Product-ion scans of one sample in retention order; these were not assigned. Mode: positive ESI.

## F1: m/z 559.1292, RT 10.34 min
x = { 559.1328,557.2925,555.4753,551.3530,532.9844,411.1570,390.8384,385.8565,380.1996,374.0978,373.1172,373.0842,302.0563,299.0629,260.9151,250.9058,229.0711,174.0860 };
abundance = { 100.00,3.68,3.17,2.79,2.92,2.79,2.67,3.55,3.55,3.43,4.95,4.19,2.54,4.44,2.92,3.17,2.54,3.05 };

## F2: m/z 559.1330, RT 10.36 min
x = { 559.1307,555.7546,541.2701,537.0206,501.2378,488.0132,428.9495,422.3060,372.1002,357.0685,356.0627,327.9234,299.0604,287.0038,284.9928,224.0590,182.0136,87.0473 };
abundance = { 100.00,2.73,2.73,3.25,2.91,2.73,2.56,3.08,3.59,2.73,3.25,2.91,2.56,3.25,3.42,3.42,2.73,4.79 };

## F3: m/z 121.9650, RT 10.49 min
x = { 121.9661,110.0122,105.0684,80.9386 };
abundance = { 100.00,8.44,10.44,5.22 };

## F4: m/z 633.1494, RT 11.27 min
x = { 633.1485,576.9276,553.3903,467.2238,448.1369,441.2099,400.0645,375.0642,374.1014,373.1088,372.1028,371.1057,344.9907,299.0406,281.0554,224.0659,187.0349,80.9463 };
abundance = { 100.00,2.74,4.53,2.86,2.62,3.34,2.62,2.38,3.22,6.20,6.79,2.50,3.58,2.98,3.46,2.62,2.98,2.74 };

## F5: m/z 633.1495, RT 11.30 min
x = { 633.1494,612.7440,572.0970,569.4855,554.7980,448.1244,431.0741,373.0923,372.0876,358.0674,356.0757,295.9321,288.8731,255.9588,238.9839,225.0547,224.0625,209.1649 };
abundance = { 100.00,2.52,2.52,2.37,3.12,3.27,2.37,3.71,2.82,2.67,2.82,4.01,3.12,3.71,3.71,2.82,3.56,4.30 };

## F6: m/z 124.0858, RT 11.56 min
x = { 124.0869,107.0438 };
abundance = { 100.00,2.29 };

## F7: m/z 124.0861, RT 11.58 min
x = { 124.0866,82.0637 };
abundance = { 100.00,2.35 };

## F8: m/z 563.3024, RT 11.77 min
x = { 563.3036,560.5201,536.3055,536.2666,535.2898,506.2459,478.2309,448.2233,447.2218,435.2610,433.2782,433.1997,432.1974,431.3665,419.2220,405.2259,281.1384,133.0876 };
abundance = { 100.00,4.22,2.32,3.54,5.38,2.59,2.32,2.38,10.49,3.13,2.52,2.86,2.32,2.38,3.34,2.25,2.32,3.13 };

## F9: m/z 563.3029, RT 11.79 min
x = { 563.3054,561.4608,561.4037,560.8791,560.4097,551.9330,535.3154,535.2762,515.0126,449.2310,449.1894,447.2148,440.7853,433.2483,419.2237,408.6519,405.2103,216.0251 };
abundance = { 100.00,5.34,5.64,4.60,5.19,4.01,4.75,6.68,3.86,4.15,3.86,16.03,4.90,10.68,9.34,4.01,12.46,5.79 };

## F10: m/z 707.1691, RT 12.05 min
x = { 707.1686,687.0485,684.4517,662.9485,647.6436,580.8143,373.0997,371.1062,361.0244,359.0279,357.0727,336.1396,308.3015,301.0621,300.9499,274.0963,197.0759,87.9751 };
abundance = { 100.00,1.99,2.94,2.07,2.38,2.54,4.93,5.88,2.07,5.33,2.46,2.07,2.70,1.99,2.15,2.54,1.83,3.18 };

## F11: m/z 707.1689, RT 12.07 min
x = { 707.1688,541.8265,530.9271,447.1104,445.1260,430.1036,374.1115,373.1051,371.0858,359.0387,357.0658,356.0740,355.9020,287.0137,225.0654,225.0457,215.0308,209.0134 };
abundance = { 100.00,2.31,1.98,2.81,1.54,1.60,1.93,2.75,1.98,1.82,2.20,1.71,1.71,1.87,2.26,2.26,1.93,2.31 };

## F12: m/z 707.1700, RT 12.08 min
x = { 707.1722,649.2906,609.0074,577.0166,576.4604,557.1486,508.8019,502.6720,430.1221,377.0929,370.2602,357.0503,324.1154,318.8287,285.0109,195.0621,181.1197,159.0495 };
abundance = { 100.00,6.02,7.59,6.28,7.59,9.16,6.28,5.50,7.86,6.28,6.02,5.76,6.28,5.76,5.24,7.86,6.28,7.59 };

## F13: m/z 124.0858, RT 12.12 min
x = { 124.0862,107.0599 };
abundance = { 100.00,3.52 };

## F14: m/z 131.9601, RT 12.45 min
x = { 131.9632,121.9654,116.9688,112.0216 };
abundance = { 33.08,100.00,6.18,11.64 };

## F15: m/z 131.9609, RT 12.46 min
x = { 131.9587,123.9680,121.9651,100.0137,87.0550 };
abundance = { 38.23,8.88,100.00,10.42,10.42 };

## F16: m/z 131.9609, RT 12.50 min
x = { 131.9618,123.6734,121.9654,86.0955 };
abundance = { 44.12,4.27,100.00,10.32 };

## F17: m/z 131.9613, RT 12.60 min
x = { 131.9608,121.9648,108.5158,99.5114 };
abundance = { 23.13,100.00,17.59,19.21 };

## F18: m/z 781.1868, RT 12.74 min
x = { 781.1901,779.4739,503.1117,448.1125,447.1129,445.1138,429.0877,373.0977,372.1167,371.0987,357.0676,356.0680,299.0622,281.0503,268.9987,227.0380,225.0430,223.0654 };
abundance = { 100.00,2.54,2.47,3.53,2.47,3.09,3.84,8.23,4.58,8.54,5.32,2.47,4.33,2.23,2.41,6.87,6.93,2.29 };

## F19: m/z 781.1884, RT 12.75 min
x = { 781.1865,505.1122,447.1245,445.1116,431.0833,373.0960,372.1028,371.1071,365.1492,359.0322,356.0711,355.0677,320.2316,301.0531,300.0599,299.0656,227.0142,225.0352 };
abundance = { 100.00,5.86,2.16,3.43,3.49,2.38,4.53,10.12,1.94,2.88,2.10,3.15,1.88,4.09,2.99,3.26,1.94,2.05 };

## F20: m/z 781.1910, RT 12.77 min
x = { 781.1887,779.4958,680.1082,575.9476,535.2514,423.9926,374.0738,373.0887,372.0946,371.1104,369.7858,359.9945,301.0527,249.9102,247.1004,244.0779,229.1427,191.0133 };
abundance = { 100.00,6.69,4.40,4.21,4.59,5.35,4.21,6.88,16.25,7.07,4.78,4.21,4.21,4.21,4.21,4.40,10.71,4.40 };

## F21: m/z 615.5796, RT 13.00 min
x = { 615.5844,613.5812,613.2765,612.4086,526.8759,481.2163,457.7601,311.1540,285.8033,281.1093,279.1292,273.9643,254.1496,237.9779,197.0840,186.0588,181.0808,140.9611 };
abundance = { 100.00,7.93,11.90,17.07,5.95,9.92,6.74,12.30,8.73,6.74,8.73,7.14,6.74,5.95,6.35,11.11,7.14,8.73 };

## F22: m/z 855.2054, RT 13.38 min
x = { 855.2053,445.1306,429.0802,373.0897,372.0984,371.0972,357.0702,356.0707,355.0665,300.0699,299.0614,285.0107,281.0489,225.0458,207.0334,190.9057,149.0459,91.0545 };
abundance = { 100.00,19.76,12.44,10.90,18.05,27.08,9.37,10.57,25.73,12.95,17.04,15.84,9.20,20.45,12.44,9.03,15.33,10.22 };

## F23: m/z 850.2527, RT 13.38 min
x = { 807.9992,446.1211,445.1176,430.0863,429.0887,373.1066,372.0960,371.0998,359.0271,357.0651,356.0719,355.0689,299.0664,285.0107,283.0300,266.9953,225.0384,223.0625 };
abundance = { 42.33,31.98,36.47,26.12,37.38,33.79,37.84,89.21,31.08,51.37,53.61,100.00,94.58,57.23,31.98,30.64,69.82,63.09 };

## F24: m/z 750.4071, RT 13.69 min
x = { 712.3710,711.3734,710.3812,709.3795,707.1718,695.3492,694.3681,694.3459,693.3459,331.1385,327.0028,299.0237,190.9023 };
abundance = { 11.57,32.25,34.84,100.00,4.22,11.43,5.31,5.04,5.58,4.90,4.35,5.71,4.22 };

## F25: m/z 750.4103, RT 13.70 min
x = { 712.3818,711.3806,711.3354,710.3859,709.3804,693.3613,219.0927 };
abundance = { 16.58,45.26,6.63,34.08,100.00,11.65,4.54 };

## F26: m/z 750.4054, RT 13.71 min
x = { 712.3880,711.3804,710.3845,709.3805,696.3513,694.3533,693.3551,653.3290,521.2284,505.1973,471.1483,459.1129,271.0765,250.1778,219.0959,173.1327 };
abundance = { 14.14,31.74,44.73,100.00,6.26,7.07,17.72,7.42,7.42,4.40,8.34,4.06,5.45,4.29,6.26,4.87 };

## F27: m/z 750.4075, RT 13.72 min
x = { 712.3866,711.3829,710.3857,709.3788,695.3543,694.3416,693.3513,219.0914 };
abundance = { 20.00,38.18,43.90,100.00,5.31,6.48,15.36,6.23 };

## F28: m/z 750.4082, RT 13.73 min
x = { 712.3926,711.3788,710.3798,709.4708,709.3835,695.3331,694.3544,693.3461,653.3204,487.1818,471.1517,333.0819,331.1487,299.0323,219.0978 };
abundance = { 16.71,57.91,44.29,4.35,100.00,7.23,8.70,17.87,5.13,6.45,4.51,4.27,4.35,4.04,4.04 };

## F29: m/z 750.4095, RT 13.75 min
x = { 712.3822,711.3795,710.3880,709.3828,695.3636,694.3568,693.3499,473.1525,333.0704 };
abundance = { 21.42,43.14,43.99,100.00,6.40,10.47,12.51,4.67,4.67 };

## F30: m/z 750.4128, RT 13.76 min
x = { 750.4056,712.3869,711.3799,710.3872,709.3818,693.3520 };
abundance = { 4.53,18.13,46.53,34.45,100.00,7.19 };

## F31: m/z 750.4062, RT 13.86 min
x = { 712.3819,712.3287,711.3817,710.3810,709.3886,695.3432,694.3640,693.3470,655.3253,581.2234,471.1445,447.1510,401.1782,351.0817,317.0480,246.1166,223.1545,133.1031 };
abundance = { 20.54,16.78,70.56,68.16,100.00,13.35,14.38,42.46,14.72,11.30,15.06,13.35,10.61,16.78,11.99,12.67,9.59,10.27 };

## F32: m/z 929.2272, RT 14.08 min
x = { 929.2260,446.1176,445.1149,430.0914,373.0999,372.1124,371.1051,359.0251,357.0691,356.0715,355.0674,300.0650,299.0652,285.0055,283.0417,281.0525,225.0435,224.0605 };
abundance = { 100.00,12.89,13.48,8.59,9.19,13.18,31.57,12.74,18.52,14.82,28.30,14.51,17.04,10.82,11.55,8.15,7.85,13.78 };

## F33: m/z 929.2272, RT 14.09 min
x = { 929.2270,446.1222,429.0852,375.0907,373.0865,372.1069,371.1036,359.0289,357.0636,356.0759,355.0626,301.0611,299.0632,287.0020,285.0128,267.0036,226.0424,223.0628 };
abundance = { 100.00,23.40,17.68,11.27,18.20,17.68,55.47,35.35,15.08,20.45,28.76,13.17,18.20,14.73,14.56,11.27,10.92,11.09 };

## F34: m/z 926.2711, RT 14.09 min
x = { 923.0137,922.0035,445.1163,429.0891,373.0955,372.1029,371.1046,360.0319,359.0288,357.0805,355.0713,299.0608,285.0095,268.9780,239.0940,225.0444,225.0207,223.0615 };
abundance = { 36.84,67.82,30.35,42.41,19.81,27.56,100.00,17.65,42.41,18.58,64.06,53.27,79.59,23.54,23.54,19.51,17.33,26.00 };

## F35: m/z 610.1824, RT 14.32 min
x = { 610.1879,607.4008,562.9131,415.0468,402.9513,386.9444,357.0753,355.0721,299.0578,286.9904,286.0074,285.0120,281.0514,277.1460,269.0024,239.0960,167.0521,147.0631 };
abundance = { 42.75,12.45,13.28,13.28,15.36,15.36,20.75,100.00,22.83,12.04,26.56,42.75,14.11,12.04,12.04,29.88,11.21,16.60 };

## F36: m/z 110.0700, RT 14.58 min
x = { 110.0695,83.0560,82.0642,80.9372 };
abundance = { 100.00,6.45,8.40,3.36 };

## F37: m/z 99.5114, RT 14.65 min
x = { 98.0056,97.0096,94.9445,92.9463,89.0012,88.0031,79.9967,78.9961 };
abundance = { 45.61,100.00,8.18,6.43,16.08,47.07,9.36,18.71 };

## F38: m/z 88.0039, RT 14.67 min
x = { 88.0018,84.1597,84.1299,84.0005 };
abundance = { 100.00,16.32,10.89,35.38 };

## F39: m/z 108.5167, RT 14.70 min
x = { 106.0060,105.0150,98.0124,97.9512,97.0099,96.0088,95.0112,88.0040,87.0037,86.0260,86.0053,82.9958,77.9981 };
abundance = { 5.46,6.79,9.74,7.52,8.56,44.85,19.91,10.77,100.00,10.91,9.14,16.52,8.70 };

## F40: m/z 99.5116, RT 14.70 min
x = { 98.0052,97.9854,97.0260,97.0088,96.0173,96.0087,93.9580,89.0037,88.0034,87.0046,82.9974,79.9974,78.9981,77.9956,74.9367 };
abundance = { 43.29,5.49,16.87,100.00,5.69,5.49,4.47,6.30,95.12,30.08,13.01,4.06,27.64,6.71,4.88 };

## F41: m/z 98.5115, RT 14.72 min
x = { 97.0090,96.0087,95.0095,92.9489,88.0206,88.0030,87.0479,87.0034,86.0054,80.0936,79.0162,78.9981,78.0381,77.9980 };
abundance = { 61.87,66.80,5.36,4.02,6.29,13.53,4.02,100.00,4.15,4.95,4.02,6.70,4.95,7.36 };

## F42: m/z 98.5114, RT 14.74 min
x = { 97.0088,96.0084,95.0081,87.0036,86.0069,77.9996 };
abundance = { 39.65,73.78,5.43,100.00,5.22,21.01 };

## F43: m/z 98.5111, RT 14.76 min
x = { 97.0086,96.0092,90.9474,89.9623,88.0013,87.0039,77.9981 };
abundance = { 25.93,49.76,5.26,5.18,11.30,100.00,17.19 };

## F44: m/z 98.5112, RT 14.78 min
x = { 97.0084,96.0087,88.0042,87.0032,77.9990 };
abundance = { 21.44,64.16,12.73,100.00,19.54 };

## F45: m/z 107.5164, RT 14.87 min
x = { 105.0181,99.9497,97.0283,96.0064,95.0097,92.0869,88.9506,87.0037,86.0062,78.9964,76.9987 };
abundance = { 26.51,26.51,92.43,21.97,100.00,26.51,13.64,25.76,55.32,18.18,20.46 };

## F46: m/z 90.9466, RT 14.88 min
x = { 89.0015,88.0211,88.0022,87.0035,82.9960,79.9926,79.0003,77.9991,76.0186 };
abundance = { 11.32,53.56,35.08,100.00,13.59,17.36,16.60,10.94,7.55 };

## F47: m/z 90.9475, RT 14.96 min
x = { 90.9472,89.0017,88.0041,87.0035,81.9377,79.0013,77.9965 };
abundance = { 10.74,4.33,4.81,100.00,15.54,5.45,11.54 };

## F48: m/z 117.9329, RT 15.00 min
x = { 117.9319,113.9624,112.9684,106.0106,102.9565,99.9493,98.0055,97.9801,97.9513,97.0086,96.0086,88.0022,87.0034,86.0070,85.0046,83.9286,77.0015,74.9383 };
abundance = { 10.71,55.96,10.71,8.04,16.08,18.15,8.33,8.33,22.02,17.86,14.28,8.04,100.00,20.24,10.42,8.33,11.01,17.55 };

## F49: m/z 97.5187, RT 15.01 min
x = { 96.0091,90.9466,89.9371,88.0046,87.0037,84.9448,81.9362 };
abundance = { 46.56,9.00,6.62,9.52,100.00,4.50,6.09 };

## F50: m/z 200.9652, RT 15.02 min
x = { 195.9692,177.9558,176.9386,159.9428,158.9602,150.9644,144.9186,137.9499,136.9547,135.9370,128.9386,126.9417,125.9604,118.9427,115.9313,105.9352,98.9604,74.9509 };
abundance = { 15.36,34.86,14.11,14.11,9.13,10.38,15.36,10.38,26.15,9.13,15.77,21.17,9.55,100.00,9.55,10.38,12.45,9.13 };

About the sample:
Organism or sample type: Citrus sinensis
Acquired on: maXis 4G
Material: leaf
Extract: ethanol
Strain: Valencia orange
Project: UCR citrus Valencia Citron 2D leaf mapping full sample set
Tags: citrus, HLB, greening, leaf, orange, citron
